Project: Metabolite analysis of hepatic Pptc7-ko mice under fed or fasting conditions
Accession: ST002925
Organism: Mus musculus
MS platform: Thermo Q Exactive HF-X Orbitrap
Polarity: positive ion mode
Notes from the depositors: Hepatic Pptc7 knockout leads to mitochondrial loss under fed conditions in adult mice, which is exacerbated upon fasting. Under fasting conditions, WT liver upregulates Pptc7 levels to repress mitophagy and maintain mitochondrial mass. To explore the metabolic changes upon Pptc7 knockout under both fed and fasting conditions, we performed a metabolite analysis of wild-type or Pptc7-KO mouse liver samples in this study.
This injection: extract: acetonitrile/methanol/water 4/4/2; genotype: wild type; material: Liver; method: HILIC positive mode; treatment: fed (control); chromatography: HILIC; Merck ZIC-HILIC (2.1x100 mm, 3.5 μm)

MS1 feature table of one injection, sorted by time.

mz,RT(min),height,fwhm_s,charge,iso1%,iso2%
277.0467,9.77,4.6e5,6,-,-,-
214.0382,9.77,4.4e5,5,-,-,-
205.0250,9.79,2.8e6,4,-,-,-
227.0069,9.80,5.9e5,4,-,-,-
134.0810,9.80,4.4e5,6,-,-,-
228.0862,9.81,9.6e5,7,1,10,-
297.1440,9.82,3.8e6,7,1,14,-
473.2640,9.82,3.4e5,30,-,-,-
721.5059,9.83,9.6e5,29,1,50,14
155.0424,9.83,6.7e5,5,-,-,-
107.0898,9.83,5.5e5,3,-,-,-
179.1176,9.83,3.9e5,32,-,-,-
143.0813,9.84,6.7e5,6,-,-,-
509.2200,9.85,4.1e5,5,1,33,-
123.0553,9.86,2.5e6,7,1,7,-
828.5499,9.86,4.5e5,7,1,46,-
781.5538,9.86,3.7e5,8,-,-,-
245.1605,9.87,2.3e6,6,1,12,-
288.2891,9.87,4.9e5,37,1,19,-
534.7733,9.87,3.2e5,10,-,-,-
157.0606,9.88,1.8e6,18,1,7,-
176.1642,9.88,1.4e6,18,1,12,-
465.1938,9.88,9.7e5,4,1,20,-
221.0030,9.88,7.0e5,6,-,-,-
493.2248,9.88,6.3e5,8,2,53,-
515.2381,9.88,4.9e5,12,2,60,-
230.2475,9.88,4.8e5,32,-,-,-
449.1988,9.88,4.3e5,13,2,32,-
471.2119,9.88,4.3e5,10,2,42,-
235.9126,9.88,3.9e5,8,-,-,-
708.5113,9.88,3.5e5,11,1,44,-
364.8530,9.88,3.3e5,14,-,-,-
460.2383,9.88,3.0e5,3,-,-,-
124.0869,9.89,1.1e6,37,1,7,-
190.0253,9.89,9.2e5,4,-,-,-
780.5508,9.89,8.6e5,5,-,-,-
111.0555,9.89,5.7e5,17,-,-,-
116.1071,9.89,5.4e5,32,-,-,-
118.1227,9.89,4.7e5,42,-,-,-
233.9144,9.89,4.5e5,9,-,-,-
113.1074,9.89,3.7e5,43,-,-,-
173.0918,9.89,3.1e5,8,-,-,-
153.0326,9.90,5.9e5,5,-,-,-
421.1673,9.91,1.3e6,6,1,18,-
261.1440,9.91,1.0e6,5,-,-,-
532.2959,9.91,3.5e5,7,2,37,-
416.2123,9.91,3.3e5,6,-,-,-
559.2641,9.93,5.4e5,8,-,-,-
603.2902,9.93,4.3e5,7,2,86,-
377.1412,9.94,2.3e6,6,1,17,-
241.0291,9.94,9.6e5,7,-,-,-
581.2772,9.94,6.1e5,7,2,41,-
537.2512,9.94,5.6e5,12,2,55,-
974.2881,9.94,5.5e5,3,1,40,27
111.0918,9.94,4.4e5,44,-,-,-
372.1859,9.94,4.0e5,6,1,18,-
69.0453,9.94,3.8e5,36,-,-,-
578.7995,9.94,3.6e5,8,2,52,-
576.3219,9.94,3.3e5,7,2,44,-
598.3349,9.94,3.2e5,5,2,52,-
600.8126,9.95,4.3e5,5,2,40,-
269.0392,9.96,1.7e6,5,1,7,-
291.0211,9.96,7.4e5,5,-,-,-
186.1122,9.96,5.2e5,6,-,-,-
173.0207,9.96,4.9e5,5,-,-,-
625.3034,9.96,4.6e5,7,2,60,-
313.1388,9.96,4.3e5,7,-,-,-
140.0105,9.96,4.2e5,5,-,-,-
622.8256,9.96,3.5e5,6,2,46,-
647.3163,9.96,3.4e5,6,2,44,-
291.1043,9.96,3.3e5,3,-,-,-
359.1029,9.97,2.1e6,4,1,11,-
157.0970,9.97,6.0e5,5,-,-,-
381.0850,9.97,6.0e5,4,-,-,-
148.0966,9.98,1.5e6,9,1,7,-
132.0767,9.98,1.0e6,5,-,-,-
328.1596,9.98,6.3e5,4,-,-,-
830.1265,9.98,4.1e5,3,1,36,-
98.9844,9.98,3.5e5,5,-,-,-
588.1095,9.99,2.4e6,5,1,19,4
136.0616,9.99,1.8e6,8,1,5,-
808.1451,9.99,1.4e6,4,1,30,6
86.0969,9.99,7.6e5,8,-,-,-
610.0915,9.99,4.9e5,5,-,-,-
315.1083,9.99,4.0e5,4,-,-,-
189.1231,10.00,9.7e5,5,1,15,-
211.1049,10.00,3.3e5,5,-,-,-
364.1172,10.00,3.2e5,5,-,-,-
146.0810,10.01,2.9e6,5,1,6,-
100.0761,10.01,3.3e5,6,-,-,-
145.0970,10.01,3.1e5,13,-,-,-
768.5317,10.02,1.3e6,8,1,54,15
107.0836,10.02,6.6e5,9,-,-,-
232.1539,10.02,3.8e5,9,-,-,-
248.1852,10.03,2.1e6,5,1,14,-
390.0757,10.03,2.0e6,3,1,14,8
274.2735,10.03,8.0e5,37,1,19,-
129.1022,10.03,4.0e5,36,-,-,-
920.2404,10.03,3.9e5,4,1,35,21
305.0465,10.04,1.3e6,4,-,-,-
108.0111,10.04,4.6e5,3,-,-,-
106.0149,10.04,3.6e5,3,-,-,-
665.4593,10.04,3.2e5,39,-,-,-
143.0813,10.06,3.0e6,6,1,10,-
134.0810,10.06,1.3e6,3,-,-,-
190.1183,10.06,1.2e6,4,-,-,-
130.1590,10.06,4.3e5,39,-,-,-
97.0764,10.06,4.1e5,36,-,-,-
358.2217,10.06,3.2e5,5,-,-,-
420.0143,10.06,3.2e5,2,-,-,-
144.0653,10.08,1.5e6,4,-,-,-
246.0214,10.08,1.0e6,10,-,-,-
138.0579,10.08,8.9e5,5,-,-,-
149.9995,10.08,4.1e5,8,-,-,-
307.0951,10.08,4.1e5,4,-,-,-
191.1022,10.08,3.9e5,4,-,-,-
127.0501,10.08,2.5e6,3,-,-,-
134.0810,10.08,2.4e6,3,-,-,-
189.0303,10.08,1.4e6,8,-,-,-
648.0615,10.08,7.6e5,7,-,-,-
330.0094,10.08,5.8e5,8,-,-,-
413.9970,10.08,4.8e5,6,-,-,-
400.0282,10.08,4.6e5,6,-,-,-
147.0220,10.08,3.7e5,3,-,-,-
302.0865,10.09,3.2e6,4,1,16,-
126.1153,10.09,1.4e6,4,-,-,-
125.9315,10.09,1.4e6,6,-,-,-
234.0765,10.09,1.0e6,3,-,-,-
163.9775,10.09,7.8e5,6,-,-,-
398.0326,10.10,3.5e6,8,-,-,-
773.0759,10.10,3.5e6,7,1,22,31
525.0433,10.10,6.3e5,7,-,-,-
354.0781,10.10,6.3e5,4,-,-,-
169.0525,10.10,6.0e5,6,-,-,-
273.0178,10.10,5.5e5,6,-,-,-
949.6070,10.10,4.7e5,3,-,-,-
824.5920,10.10,4.0e5,5,-,-,-
782.5659,10.10,3.7e5,5,-,-,-
393.0772,10.11,6.7e5,5,-,-,-
168.0449,10.11,4.1e5,6,-,-,-
938.6166,10.12,4.4e5,3,2,93,-
523.0473,10.13,3.9e6,8,1,13,-
127.0188,10.13,2.8e6,6,-,-,-
518.0920,10.13,2.5e6,5,1,13,22
149.0378,10.13,1.2e6,5,-,-,-
813.6012,10.13,1.1e6,4,-,-,-
688.5868,10.13,8.5e5,4,2,55,-
168.0477,10.13,8.0e5,6,-,-,-
630.0728,10.13,7.4e5,4,-,-,-
697.1003,10.13,7.0e5,4,1,46,-
699.5774,10.13,6.5e5,5,-,-,-
814.1017,10.13,4.7e5,4,-,-,-
825.5905,10.13,4.4e5,4,-,-,-
950.6045,10.13,4.1e5,4,-,-,-
203.9319,10.14,3.3e6,2,-,-,-
204.3116,10.14,2.6e6,4,-,-,-
203.4105,10.14,1.9e6,6,-,-,-
204.8391,10.14,1.9e6,6,-,-,-
126.3691,10.14,1.9e6,3,-,-,-
125.6765,10.14,1.8e6,3,-,-,-
814.6005,10.14,9.5e5,3,-,-,-
505.0566,10.14,6.0e5,4,-,-,-
876.6102,10.14,5.5e5,4,-,-,-
80.9643,10.14,4.9e5,7,-,-,-
130.0497,10.14,4.1e5,3,-,-,-
395.0243,10.14,4.0e5,5,-,-,-
185.9597,10.16,3.0e6,3,-,-,-
316.9819,10.16,2.6e6,3,-,-,-
211.0123,10.16,2.4e6,2,-,-,-
105.0426,10.16,2.4e6,4,-,-,-
140.0680,10.16,2.3e6,2,-,-,-
463.9781,10.16,2.0e6,2,-,-,-
780.5494,10.16,1.4e6,4,-,-,-
156.0418,10.16,9.6e5,3,-,-,-
806.5666,10.16,6.9e5,9,-,-,-
310.1124,10.16,4.1e5,4,-,-,-
145.0493,10.17,3.4e6,7,-,-,-
663.1175,10.17,2.2e6,2,-,-,-
788.1325,10.17,1.4e6,2,-,-,-
538.1031,10.17,1.2e6,2,-,-,-
266.0547,10.17,4.2e5,4,-,-,-
388.0567,10.17,4.0e5,2,-,-,-
144.1017,10.18,3.0e6,8,1,8,-
372.0829,10.18,2.7e6,3,1,17,-
126.0549,10.18,2.4e6,6,-,-,-
226.1048,10.18,2.3e6,4,-,-,-
413.0889,10.18,2.0e6,4,-,-,-
560.0853,10.18,8.9e5,3,-,-,-
100.1120,10.18,3.9e5,7,-,-,-
295.1284,10.19,5.0e5,6,-,-,-
825.1695,10.19,4.7e5,3,-,-,-
252.0534,10.20,1.6e6,5,-,-,-
366.1323,10.20,7.6e5,3,-,-,-
326.0301,10.20,5.5e5,4,-,-,-
205.6189,10.20,5.3e5,3,-,-,-
202.6431,10.20,5.2e5,3,-,-,-
700.1555,10.20,4.1e5,4,-,-,-
862.2080,10.20,3.9e5,2,-,-,-
305.3027,10.20,3.8e5,10,-,-,-
190.0143,10.20,3.5e5,5,-,-,-
